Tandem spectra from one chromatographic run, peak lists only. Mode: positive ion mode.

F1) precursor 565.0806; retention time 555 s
565.0884; 7%
371.0533; 100%
329.0080; 13%
310.9961; 6%
195.0346; 19%

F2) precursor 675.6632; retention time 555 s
675.6633; 11%
640.6260; 100%
360.3521; 49%

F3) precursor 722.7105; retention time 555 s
722.7040; 100%
705.5430; 2%
705.5037; 17%
704.7222; 12%
687.4676; 2%
646.6530; 3%
607.5649; 5%
581.5447; 2%
563.4934; 4%
440.4116; 3%
425.3691; 5%
370.3546; 2%
369.3598; 3%
369.3436; 7%
339.2796; 2%
319.2302; 2%
184.0741; 2%
71.0882; 1%
59.0624; 11%

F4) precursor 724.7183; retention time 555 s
724.7116; 100%
707.6288; 60%
666.6619; 20%
664.6473; 38%
507.4489; 20%
425.3763; 41%
59.0641; 77%

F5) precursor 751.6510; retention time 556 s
751.6472; 100%
734.6194; 5%
716.5922; 17%
710.3933; 59%
710.3690; 15%
709.3906; 25%
59.0636; 18%

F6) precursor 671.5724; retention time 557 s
671.5652; 72%
654.6023; 6%
636.6332; 6%
636.5924; 15%
636.5615; 6%
370.3445; 11%
369.3496; 100%
360.3596; 7%
257.2248; 4%
195.0291; 5%
161.1331; 4%
147.1173; 4%

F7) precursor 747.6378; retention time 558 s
747.6282; 100%
712.6221; 3%
681.6028; 3%
640.6444; 5%
640.6232; 2%
553.3989; 1%
524.4857; 4%
428.3572; 1%
406.3601; 2%
195.0441; 1%
195.0348; 2%
184.0835; 1%
184.0697; 4%
90.0883; 1%
90.0533; 1%
89.0778; 1%
88.0762; 1%
59.0718; 1%
59.0623; 4%

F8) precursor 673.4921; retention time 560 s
638.6132; 100%
358.3373; 17%

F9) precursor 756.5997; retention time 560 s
756.6035; 100%
714.5988; 2%
696.5832; 30%
416.3066; 2%
355.2518; 5%
337.2420; 15%
184.0727; 5%

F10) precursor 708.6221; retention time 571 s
708.6241; 100%
691.6218; 7%
673.6287; 2%
673.5981; 7%
669.2084; 2%
667.2322; 33%
411.3702; 3%
411.3495; 2%
369.3496; 51%
367.3376; 3%
295.2260; 20%
277.2118; 5%
59.0627; 5%

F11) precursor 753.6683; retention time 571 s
753.6651; 100%
736.6288; 1%
736.6173; 6%
712.3745; 1%
694.5031; 2%
570.5286; 1%
559.4969; 1%
552.4985; 5%
542.4894; 2%
59.0646; 12%

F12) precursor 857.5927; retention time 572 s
857.5978; 100%
822.5978; 5%
792.5450; 7%
774.5501; 5%
762.5022; 9%
195.0358; 65%
184.0724; 16%
116.9671; 4%
59.0628; 3%

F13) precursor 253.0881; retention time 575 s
253.0883; 13%
195.0362; 100%
134.9768; 5%
116.9683; 68%
59.0630; 45%

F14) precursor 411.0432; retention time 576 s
217.0178; 100%

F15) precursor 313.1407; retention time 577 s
313.1451; 49%
296.2004; 16%
296.1785; 5%
239.0788; 7%
205.0874; 41%
149.0249; 100%
91.0562; 62%
59.0609; 8%

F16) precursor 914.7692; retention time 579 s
914.7596; 100%
897.7535; 21%
879.7557; 3%
856.7113; 11%
671.5236; 1%
647.5170; 2%
641.5073; 3%
617.5165; 6%
617.4660; 1%
615.4950; 10%
613.5082; 2%
603.5306; 5%
602.5190; 2%
601.5205; 11%
600.4990; 1%
599.4927; 2%
577.5176; 4%
575.4807; 2%
569.4459; 3%
339.2904; 1%
337.2706; 1%
279.2376; 1%
59.0630; 1%

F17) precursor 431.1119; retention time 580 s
237.0832; 100%
195.0355; 59%
116.9683; 13%

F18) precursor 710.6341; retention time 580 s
710.6373; 100%
693.4555; 4%
693.1954; 8%
692.6864; 1%
692.6678; 3%
675.6348; 4%
675.6225; 3%
675.4523; 3%
675.4307; 4%
669.2402; 13%
668.2349; 3%
413.3762; 17%
413.3471; 5%
395.3726; 12%
371.3500; 1%
370.3444; 1%
369.3388; 4%
367.1121; 9%
329.3342; 4%
301.0432; 2%

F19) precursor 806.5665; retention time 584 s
806.5619; 100%
804.0916; 3%
789.7734; 1%
789.7453; 1%
789.6841; 2%
788.7669; 1%
747.4888; 8%
623.4884; 3%
601.5426; 2%
577.5267; 2%
535.4855; 2%
535.4498; 1%
532.4509; 1%
237.0392; 1%
184.0722; 11%
59.0641; 1%

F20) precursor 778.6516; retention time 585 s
761.6382; 36%
760.7525; 33%
760.6357; 5%
743.6136; 100%
589.5135; 15%
577.5152; 12%
575.4979; 33%
563.4990; 18%
561.4854; 56%
549.4971; 5%
547.4696; 24%
540.5344; 25%
535.4685; 37%
533.4563; 29%
522.5223; 60%
521.4558; 32%
519.4398; 59%
507.4385; 88%
505.4216; 39%
493.4225; 25%
491.4096; 12%
491.3351; 18%
481.4215; 76%
479.4064; 38%
479.3077; 7%
473.3303; 16%
237.0412; 6%
221.0472; 11%

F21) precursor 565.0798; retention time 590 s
371.0528; 100%
353.0380; 4%
329.0049; 17%
195.0359; 21%

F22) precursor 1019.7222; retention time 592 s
1019.7260; 100%
825.6456; 6%
195.0363; 98%

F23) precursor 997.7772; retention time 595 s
445.3687; 6%
429.3704; 100%
195.0359; 14%

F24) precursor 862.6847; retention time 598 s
845.7164; 15%
589.4818; 5%
575.5011; 9%
551.5019; 100%
549.4858; 6%

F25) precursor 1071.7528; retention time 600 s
1071.7493; 100%
877.7114; 18%
844.7325; 5%
195.0357; 86%
116.9689; 5%

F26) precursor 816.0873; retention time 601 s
798.7778; 8%
798.7562; 4%
797.6674; 5%
544.5565; 6%
518.5269; 17%
516.5121; 44%
252.2658; 4%
250.2508; 6%
184.0733; 100%

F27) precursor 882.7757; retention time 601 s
865.7006; 100%
864.8127; 21%
847.6888; 8%
623.5065; 5%
601.5145; 10%
599.5024; 13%
597.4860; 27%
589.5169; 5%
587.5018; 37%
585.4843; 36%
583.4705; 5%
573.4849; 10%
561.4863; 13%
198.0843; 18%
197.0810; 49%

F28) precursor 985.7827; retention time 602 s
985.7953; 100%
927.7287; 2%
926.6614; 1%
925.7347; 1%
925.6761; 16%
900.7034; 4%
623.4958; 1%
195.0348; 2%
59.0643; 3%

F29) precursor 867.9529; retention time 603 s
865.0497; 6%
850.8052; 7%
850.7682; 6%
850.6655; 6%
809.5755; 6%
602.5198; 9%
601.5114; 4%
597.4791; 8%
580.5328; 100%
579.5367; 58%

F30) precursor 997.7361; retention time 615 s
997.7399; 81%
980.7913; 5%
980.6751; 13%
955.7423; 4%
937.7329; 9%
928.7288; 4%
877.7173; 4%
847.7501; 6%
652.5509; 5%
652.5262; 7%
651.5443; 5%
650.5244; 8%
649.5186; 7%
195.0352; 100%
143.1173; 6%

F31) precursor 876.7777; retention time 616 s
876.7816; 100%
859.7552; 12%
841.7380; 1%
605.5295; 2%
604.5275; 3%
603.5161; 10%
602.5120; 12%
601.5081; 8%
600.5047; 3%
581.5302; 1%
580.5262; 2%
579.5155; 12%
578.5125; 18%
577.5084; 16%
576.4991; 10%
575.4959; 4%
574.4889; 1%

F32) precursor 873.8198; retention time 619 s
870.9653; 8%
856.7440; 87%
838.7352; 14%
604.5369; 6%
602.5203; 55%
601.5190; 29%
600.5049; 93%
599.5020; 66%
578.5211; 48%
577.5181; 31%
576.5039; 100%
575.5010; 80%
574.4902; 63%
573.4869; 42%
313.2746; 5%
263.2377; 8%
261.2220; 6%

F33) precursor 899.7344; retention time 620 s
896.8914; 6%
882.7612; 91%
864.7502; 13%
628.5366; 6%
626.5223; 28%
625.5182; 13%
604.5374; 35%
603.5355; 19%
602.5204; 100%
601.5179; 77%
600.5058; 91%
599.5029; 64%
598.4911; 4%
578.5215; 5%
576.5073; 25%
575.5034; 14%
339.2902; 5%
263.2373; 5%

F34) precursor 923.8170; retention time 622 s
906.7599; 35%
905.8479; 4%
650.5212; 37%
649.5153; 15%
626.5206; 10%
625.5201; 5%
624.5061; 32%
623.5015; 15%
602.5208; 18%
601.5186; 9%
578.5221; 100%
577.5184; 62%
576.5058; 27%
575.4992; 18%
313.2726; 5%
311.2370; 6%

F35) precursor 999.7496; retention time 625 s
999.7544; 83%
982.6892; 7%
957.7552; 5%
939.7472; 13%
654.5622; 5%
652.5355; 6%
195.0350; 100%
143.1151; 5%

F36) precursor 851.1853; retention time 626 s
605.5405; 6%
579.5258; 28%
578.5228; 26%
577.5114; 100%
576.5074; 77%
575.5045; 20%
553.5101; 29%
552.5071; 29%
551.4972; 45%
550.4917; 35%
549.4874; 11%

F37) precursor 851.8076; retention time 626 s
834.7510; 5%
606.5434; 6%
605.5400; 5%
580.5274; 24%
579.5241; 31%
578.5141; 94%
577.5095; 100%
576.5061; 48%
575.5013; 9%
554.5125; 26%
553.5083; 37%
552.5013; 51%
551.4952; 47%
550.4907; 25%
549.4869; 6%

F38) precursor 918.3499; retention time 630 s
918.3490; 80%
614.8983; 18%
613.8900; 100%
612.8856; 18%

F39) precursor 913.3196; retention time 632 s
913.3187; 100%
906.7584; 2%
895.8625; 2%
895.7687; 1%
894.8605; 19%
630.6124; 2%
625.5193; 1%
614.6243; 4%
613.8898; 4%
613.5178; 1%
612.8835; 8%
611.8793; 14%
610.8716; 22%
609.8647; 27%
608.8590; 23%
607.8540; 2%
591.5320; 5%
264.2700; 4%

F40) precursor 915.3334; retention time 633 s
915.3327; 100%
896.8670; 2%
613.8875; 9%
612.8830; 23%
611.8781; 37%
610.8721; 34%
609.8652; 3%

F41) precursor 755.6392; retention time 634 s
755.6482; 100%
696.4513; 2%
510.4709; 4%
369.3513; 27%
273.2584; 1%
261.2587; 3%
259.2495; 3%
247.2424; 1%
245.2338; 2%
147.1213; 2%
59.0632; 18%

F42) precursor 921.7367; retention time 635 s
921.7263; 100%
904.8938; 1%
904.8000; 1%
904.3578; 3%
639.4340; 1%
616.8979; 7%
615.8969; 7%
614.8959; 3%
613.8909; 1%
606.5590; 1%
605.5527; 1%
604.5646; 1%
578.5221; 2%
577.5136; 1%
576.5023; 1%
551.5150; 1%
88.0778; 1%

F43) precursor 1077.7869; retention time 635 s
1077.7998; 100%
883.7637; 26%
850.7894; 4%
195.0360; 83%
116.9679; 4%

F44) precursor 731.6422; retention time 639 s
195.0352; 4%
184.0720; 84%
59.0632; 100%

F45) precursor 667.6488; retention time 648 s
370.3547; 100%
369.3513; 77%

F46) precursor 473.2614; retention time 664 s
473.2657; 25%
279.0935; 26%
237.0833; 100%
195.0358; 81%
116.9682; 13%
59.0630; 5%

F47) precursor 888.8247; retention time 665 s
888.8242; 100%
871.8277; 5%
871.7909; 9%
853.8857; 2%
643.6044; 3%
617.5823; 6%
615.5881; 4%
615.5627; 12%
603.5348; 5%
601.5235; 9%
591.5676; 37%
589.5527; 48%
587.5295; 5%
577.5182; 2%
565.5551; 4%

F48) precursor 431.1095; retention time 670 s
431.1129; 10%
237.0834; 100%
195.0358; 60%
116.9683; 14%

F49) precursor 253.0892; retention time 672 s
253.0897; 10%
195.0363; 100%
134.9788; 5%
116.9682; 58%
59.0632; 39%

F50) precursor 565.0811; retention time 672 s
565.0815; 11%
371.0534; 100%
329.0064; 11%
195.0353; 23%

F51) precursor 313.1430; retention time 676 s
313.1435; 5%
296.2291; 12%
296.2072; 6%
269.0298; 6%
205.0851; 41%
187.0280; 10%
149.0253; 100%
91.0555; 94%
81.0715; 5%
59.0616; 5%

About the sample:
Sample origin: Homo sapiens
Time: baseline
Method: positive mode
Material: serum
Treatment: before aromatase inhibitor therapy
Clinical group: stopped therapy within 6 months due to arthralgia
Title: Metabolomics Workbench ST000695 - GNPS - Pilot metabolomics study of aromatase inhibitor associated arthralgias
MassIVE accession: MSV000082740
